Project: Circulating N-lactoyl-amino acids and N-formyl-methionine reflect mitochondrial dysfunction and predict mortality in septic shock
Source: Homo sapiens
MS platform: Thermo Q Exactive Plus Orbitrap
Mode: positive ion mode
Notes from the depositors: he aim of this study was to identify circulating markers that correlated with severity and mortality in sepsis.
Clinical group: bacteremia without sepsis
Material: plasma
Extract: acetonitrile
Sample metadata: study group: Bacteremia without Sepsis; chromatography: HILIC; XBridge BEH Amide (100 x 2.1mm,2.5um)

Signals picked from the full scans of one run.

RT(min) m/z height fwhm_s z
2.66 113.071 1.2e5 11 -
2.66 198.076 7.8e4 13 -
2.66 137.060 4.6e4 13 -
2.66 90.037 4.1e4 14 -
2.66 154.086 4.1e4 16 -
2.68 488.277 6.3e4 28 1
2.70 516.299 9.0e4 26 1
2.70 123.941 4.7e4 35 -
2.70 211.119 4.5e4 13 -
2.70 208.112 4.1e4 13 -
2.72 450.321 4.9e5 32 1
2.72 432.311 4.3e5 32 1
2.72 414.300 2.6e5 32 1
2.72 167.093 2.0e5 14 1
2.72 300.217 1.6e5 21 1
2.72 116.071 1.6e5 15 -
2.72 467.348 1.1e5 32 -
2.72 538.281 1.1e5 29 -
2.72 144.928 8.2e4 38 -
2.72 267.078 7.0e4 11 -
2.72 480.278 4.5e4 29 -
2.72 152.949 3.7e4 35 -
2.74 245.096 5.2e4 11 -
2.74 257.101 3.8e4 13 -
2.78 129.102 1.4e5 13 -
2.78 142.061 1.2e5 13 -
2.78 101.107 1.1e5 11 -
2.80 128.082 5.1e5 10 1
2.80 235.119 2.1e5 14 1
2.80 512.335 1.3e5 25 1
2.80 85.028 1.0e5 11 -
2.80 199.108 9.8e4 14 -
2.80 146.081 9.7e4 10 -
2.80 230.015 7.2e4 23 -
2.80 248.168 6.6e4 18 -
2.80 196.061 6.6e4 25 -
2.80 127.039 4.6e4 19 -
2.80 212.103 3.5e4 11 -
2.82 358.259 2.2e5 28 1
2.82 291.253 9.5e4 18 1
2.82 174.087 8.6e4 11 1
2.82 154.098 8.0e4 11 -
2.82 290.230 5.7e4 19 -
2.82 167.074 4.5e4 9 -
2.82 155.093 3.8e4 13 -
2.82 291.258 3.4e4 19 -
2.84 139.988 6.8e4 27 -
2.84 196.069 5.2e4 11 -
2.87 183.074 5.1e5 11 1
2.87 360.274 3.1e5 24 1
2.87 132.987 2.0e5 13 -
2.87 135.997 1.8e5 13 -
2.87 115.050 1.2e5 13 -
2.87 313.219 1.1e5 34 -
2.87 85.028 1.1e5 6 -
2.87 137.046 9.9e4 13 -
2.87 314.171 7.4e4 14 -
2.87 293.147 7.2e4 27 -
2.87 199.048 6.0e4 11 -
2.87 560.263 5.8e4 26 1
2.87 229.144 3.6e4 18 -
2.87 554.312 3.6e4 18 2
2.87 539.284 3.4e4 29 -
2.89 161.092 1.7e5 10 -
2.89 271.165 1.2e5 29 1
2.89 494.285 7.8e4 32 -
2.89 285.071 7.5e4 20 -
2.91 121.028 2.2e5 25 1
2.91 393.079 7.1e4 21 -
2.91 162.058 4.5e4 24 -
2.91 245.186 4.4e4 20 -
2.91 163.034 4.2e4 13 -
2.93 209.103 7.4e4 10 -
2.93 386.124 6.0e4 23 -
2.93 288.088 4.6e4 39 -
2.93 445.160 3.7e4 16 -
2.95 334.125 4.4e4 11 -
2.95 240.003 4.2e4 19 -
2.97 281.105 2.9e5 13 1
2.97 472.303 2.8e5 33 1
2.97 166.072 2.7e5 11 -
2.97 479.229 1.5e5 21 1
2.97 359.124 1.2e5 42 -
2.97 170.092 1.0e5 19 -
2.97 215.070 4.4e4 8 -
2.97 312.126 3.8e4 18 -
2.97 187.108 3.7e4 15 -
2.97 224.126 3.7e4 11 -
2.97 375.098 3.7e4 43 -
2.99 308.085 4.4e5 11 1
2.99 154.061 3.7e5 11 1
2.99 286.103 2.8e5 11 1
2.99 324.059 2.4e5 11 1
3.01 151.062 1.1e6 10 1
3.01 185.092 8.5e4 11 -
3.03 305.086 8.6e5 10 1
3.03 202.180 7.5e5 8 1
3.03 283.104 5.9e5 10 1
3.03 341.157 3.3e5 10 1
3.03 321.060 3.1e5 10 1
3.03 136.062 1.5e5 13 -
3.03 141.139 1.0e5 11 -
3.03 582.245 5.3e4 21 -
3.03 272.116 3.7e4 8 -
3.06 390.193 8.2e5 10 1
3.06 143.082 5.5e5 13 1
3.06 354.122 5.4e5 10 1
3.06 199.001 5.0e5 28 1
3.06 583.255 4.1e5 27 -
3.06 246.109 2.6e5 9 1
3.06 107.967 1.8e5 35 -
3.06 370.096 1.5e5 11 1
3.06 581.239 6.2e4 22 -
3.06 526.263 6.0e4 38 -
3.06 605.237 4.4e4 18 1
3.06 218.048 4.0e4 10 -
3.06 309.007 3.9e4 18 -
3.06 155.070 3.8e4 25 -
3.08 128.954 2.9e5 29 -
3.08 224.029 2.2e5 20 -
3.08 759.287 2.2e5 27 -
3.08 174.998 1.2e5 15 -
3.08 157.975 9.0e4 26 -
3.08 227.029 4.4e4 9 -
3.08 312.116 3.8e4 6 -
3.08 110.071 3.7e4 58 -
3.08 781.269 3.6e4 16 -
3.10 305.197 4.0e5 8 1
3.10 174.103 2.3e5 7 -
3.10 104.992 2.1e5 20 -
3.10 269.126 1.3e5 6 -
3.10 441.124 8.6e4 5 -
3.10 308.183 5.6e4 10 -
3.10 285.100 5.2e4 5 -
3.10 743.292 3.9e4 21 -
3.12 181.010 4.2e5 5 -
3.12 200.054 2.3e5 6 -
3.12 160.025 1.1e5 6 -
3.12 311.040 7.5e4 5 -
3.12 235.108 5.6e4 5 -
3.12 267.009 5.1e4 11 -
3.12 490.161 5.0e4 6 -
3.12 286.188 4.9e4 6 -
3.12 286.185 4.5e4 9 -
3.12 247.131 4.4e4 9 -
3.12 491.165 3.6e4 11 -
3.14 226.069 1.0e5 5 -
3.14 167.082 3.8e4 25 -
3.16 138.043 9.2e5 7 1
3.16 188.071 8.7e5 11 1
3.16 273.084 7.9e5 5 -
3.16 138.054 2.7e5 5 -
3.16 180.066 2.5e5 22 -
3.16 195.099 2.5e5 6 -
3.16 105.034 2.2e5 25 -
3.16 325.017 1.7e5 6 -
3.16 273.109 1.2e5 5 -
3.16 119.035 1.0e5 4 -
3.16 284.116 9.1e4 7 -
3.16 254.175 9.0e4 6 -
3.16 765.334 8.1e4 11 -
3.16 85.028 6.2e4 5 -
3.16 248.142 4.8e4 9 -
3.16 263.089 4.3e4 23 -
3.16 178.072 3.8e4 6 -
3.18 257.113 6.3e5 7 -
3.18 80.948 6.0e5 12 -
3.18 82.945 2.5e5 12 -
3.18 96.922 2.1e5 9 -
3.18 186.076 1.9e5 8 -
3.18 267.059 1.9e5 5 -
3.18 190.050 1.8e5 23 -
3.18 584.258 1.7e5 24 1
3.18 379.194 9.6e4 8 -
3.18 86.070 8.3e4 5 -
3.18 120.044 8.2e4 16 -
3.18 195.077 7.6e4 29 -
3.18 98.919 7.1e4 8 -
3.18 280.115 3.7e4 11 -
3.20 245.077 7.1e5 6 -
3.20 370.172 4.8e5 8 -
3.20 274.201 3.2e5 12 1
3.20 193.163 3.0e5 5 -
3.20 251.102 2.6e5 6 -
3.20 256.300 1.9e5 110 -
3.20 388.123 1.7e5 16 -
3.20 158.118 1.4e5 4 -
3.20 198.862 9.9e4 6 -
3.20 478.197 8.8e4 12 -
3.24 249.107 5.9e5 7 -
3.24 114.733 2.9e5 12 -
3.24 152.022 2.3e5 9 -
3.24 268.104 1.7e5 9 -
3.24 256.821 8.6e4 14 -
3.24 196.865 7.4e4 15 -
3.24 208.133 6.1e4 11 -
3.26 100.076 9.3e5 7 -
3.26 371.167 4.5e5 8 -
3.26 99.042 2.3e5 7 -
3.26 155.093 1.4e5 12 -
3.26 370.208 1.2e5 12 -
3.26 481.218 1.1e5 18 -
3.28 112.050 5.3e5 11 -
3.28 339.141 4.2e5 9 -
3.28 114.734 3.2e5 6 -
3.28 113.404 3.1e5 9 -
3.28 302.196 3.1e5 9 -
3.28 86.071 2.8e5 8 -
3.28 113.405 2.8e5 11 -
3.28 226.082 2.5e5 12 -
3.28 258.108 2.5e5 12 -
3.28 760.290 1.3e5 28 -
3.28 398.182 1.1e5 9 -
3.28 528.262 9.4e4 8 -
3.30 300.155 5.0e5 8 -
3.30 279.131 3.1e5 8 -
3.30 230.140 7.1e4 136 -
3.32 124.087 3.6e5 90 -
3.32 288.130 1.4e5 6 -
3.32 71.048 1.2e5 9 -
3.34 114.084 4.5e5 12 -
3.34 114.046 2.5e5 7 -
3.34 330.227 2.2e5 11 -
3.36 285.123 3.8e5 19 -
3.36 114.076 3.6e5 13 -
3.36 475.171 2.4e5 20 1
3.36 266.175 1.8e5 5 -
3.36 426.321 1.6e5 19 -
3.36 127.123 1.1e5 5 -
3.36 167.069 8.8e4 6 -
3.36 92.037 7.0e4 28 -
3.36 72.044 6.1e4 18 -
3.38 114.026 5.4e5 6 -
3.38 175.071 3.4e5 6 -
3.38 122.096 2.2e5 9 -
3.38 272.186 1.9e5 10 -
3.38 79.228 1.3e5 11 -
3.38 240.071 1.1e5 26 -
3.38 313.983 4.9e4 14 -
3.40 312.130 6.9e5 9 1
3.40 223.096 3.9e5 9 1
3.40 142.086 3.9e5 7 1
3.40 181.086 2.3e5 9 -
3.40 180.088 2.2e5 7 -
3.40 79.450 1.1e5 10 -
3.40 79.006 1.0e5 9 -
3.40 138.074 9.2e4 20 -
3.40 177.087 7.5e4 6 -
3.40 157.061 7.5e4 9 -
3.40 243.128 6.1e4 7 -
3.40 79.672 5.9e4 5 -
3.40 93.021 5.5e4 50 -
3.40 328.212 5.2e4 5 -
3.40 220.137 5.0e4 5 -
3.42 115.050 1.1e6 9 -
3.42 257.149 3.6e5 10 1
3.42 181.061 3.4e5 10 1
3.42 229.082 1.4e5 9 -
3.42 186.185 1.4e5 4 -
3.42 114.128 1.0e5 7 -
3.42 211.071 7.7e4 6 -
3.42 167.045 6.1e4 5 -
3.42 97.028 5.8e4 9 -
3.42 175.054 4.6e4 7 -
3.42 112.087 3.5e4 11 -
3.44 160.133 1.8e5 10 -
3.44 152.057 5.5e4 9 -
3.44 121.040 5.2e4 11 -
3.44 184.108 3.7e4 6 -
3.46 100.112 4.2e5 6 -
3.46 120.011 1.2e5 27 -
3.46 159.051 7.7e4 9 -
3.48 271.092 1.1e6 9 1
3.48 116.107 9.9e5 5 -
3.48 125.164 4.6e5 5 -
3.48 88.076 3.4e5 140 -
3.48 139.050 1.8e5 11 -
3.48 87.092 1.3e5 8 -
3.48 179.147 1.2e5 4 -
3.48 127.098 7.4e4 5 -
3.48 318.227 7.3e4 11 -
3.48 130.159 6.7e4 74 -
3.48 259.093 6.3e4 9 -
3.48 122.024 3.6e4 6 -
3.50 143.082 1.4e5 9 -
3.52 603.293 3.6e5 5 1
3.52 621.303 2.4e5 5 1
3.52 638.330 1.0e5 5 -
3.52 583.324 1.0e5 5 -
3.52 361.273 7.4e4 9 -
3.52 601.335 5.5e4 6 -
3.52 404.301 3.5e4 6 -
3.54 583.255 3.1e5 6 1
3.54 102.128 1.7e5 9 -
3.54 154.072 1.3e5 9 -
3.54 377.145 1.1e5 9 -
3.54 388.160 1.0e5 9 -
3.54 110.071 6.9e4 19 -
3.54 195.102 6.4e4 11 -
3.54 599.319 5.3e4 6 -
3.54 581.309 5.2e4 5 -
3.56 126.066 4.9e5 6 1
3.56 163.042 4.3e5 10 1
3.56 633.357 3.9e5 5 1
3.56 150.113 3.7e5 7 -
3.56 298.115 3.0e5 9 1
3.56 258.170 2.5e5 11 1
3.56 579.293 1.6e5 5 -
3.56 597.303 1.2e5 4 -
3.56 133.032 9.0e4 10 -
3.56 537.227 6.4e4 8 -
3.56 207.049 5.6e4 6 -
3.56 285.027 5.2e4 7 -
3.56 337.274 3.7e4 6 -
3.59 118.123 5.4e5 30 -
3.59 91.054 3.1e5 9 -
3.59 112.051 2.0e5 9 -
3.59 182.067 1.3e5 9 -
3.59 158.118 1.3e5 10 -
3.59 192.069 1.1e5 14 -
3.59 341.044 1.0e5 16 -
3.59 485.268 9.5e4 6 -
3.59 169.134 7.2e4 6 -
3.59 311.548 6.5e4 12 -
3.59 312.547 5.9e4 17 -
3.59 192.105 5.1e4 6 -
3.59 244.093 4.2e4 6 -
3.59 553.557 4.1e4 17 -
3.59 112.112 3.9e4 14 -
3.59 178.036 3.7e4 41 -
3.59 413.070 3.6e4 5 -
3.61 245.150 8.6e5 5 1
3.61 227.175 4.7e5 6 1
3.61 528.262 3.4e5 5 1
3.61 412.284 2.3e5 6 -
3.61 510.252 1.6e5 6 -
3.61 197.128 1.1e5 9 -
3.61 614.392 6.9e4 6 -
3.61 545.289 6.1e4 7 -
3.61 635.372 4.7e4 7 -
3.61 877.069 4.1e4 20 -
3.61 713.117 3.7e4 14 -
3.63 449.337 1.1e6 5 1
3.63 454.292 6.9e5 5 1
3.63 530.278 5.4e5 5 1
3.63 450.321 3.2e5 5 -
3.63 478.197 2.9e5 10 1
3.63 509.335 2.8e5 5 -
3.63 458.347 2.2e5 5 -
3.63 219.076 1.8e5 15 -
3.63 467.348 1.4e5 6 -
3.63 512.268 1.3e5 6 -
3.63 574.242 1.0e5 6 -
3.63 79.672 9.1e4 14 -
3.63 226.107 7.5e4 14 -
3.63 369.129 6.8e4 4 -
3.63 83.049 5.3e4 15 -
3.63 167.091 5.0e4 6 -
3.63 313.545 4.5e4 10 -
3.63 346.038 4.4e4 17 -
3.63 819.072 4.2e4 16 -
3.63 101.060 3.6e4 26 -
3.65 344.041 2.7e5 17 -
3.65 445.054 1.7e5 16 -
3.65 232.043 1.4e5 22 -
3.65 230.046 1.3e5 18 -
3.65 158.081 1.2e5 15 -
3.65 705.840 1.2e5 10 -
3.65 285.005 1.0e5 7 -
3.65 100.039 9.8e4 16 -
3.65 401.341 9.6e4 6 -
3.65 337.051 9.4e4 15 -
3.65 283.007 9.1e4 10 -
3.65 664.057 7.7e4 7 -
3.65 653.354 7.5e4 8 -
3.65 141.999 7.4e4 10 -
3.65 271.227 7.4e4 16 -
3.65 394.047 6.0e4 14 -
3.65 417.555 6.0e4 15 -
3.65 714.565 5.4e4 11 -
3.65 95.086 5.2e4 21 -
3.65 301.139 5.2e4 11 -
3.65 194.070 4.8e4 19 -
3.65 611.052 4.7e4 19 -
3.65 107.049 4.3e4 6 -
3.65 259.104 4.2e4 10 -
3.65 577.373 4.1e4 6 -
3.65 712.567 4.1e4 14 -
3.65 343.041 3.7e4 19 -
3.65 502.050 3.6e4 5 -
3.65 299.258 3.5e4 8 -
3.67 499.056 1.1e6 12 -
3.67 136.076 1.0e6 5 -
3.67 391.053 9.9e5 17 -
3.67 393.050 9.8e5 17 -
3.67 177.043 9.6e5 18 -
3.67 179.040 9.3e5 18 -
3.67 497.059 8.5e5 12 1
3.67 501.053 7.9e5 12 -
3.67 442.059 7.7e5 13 -
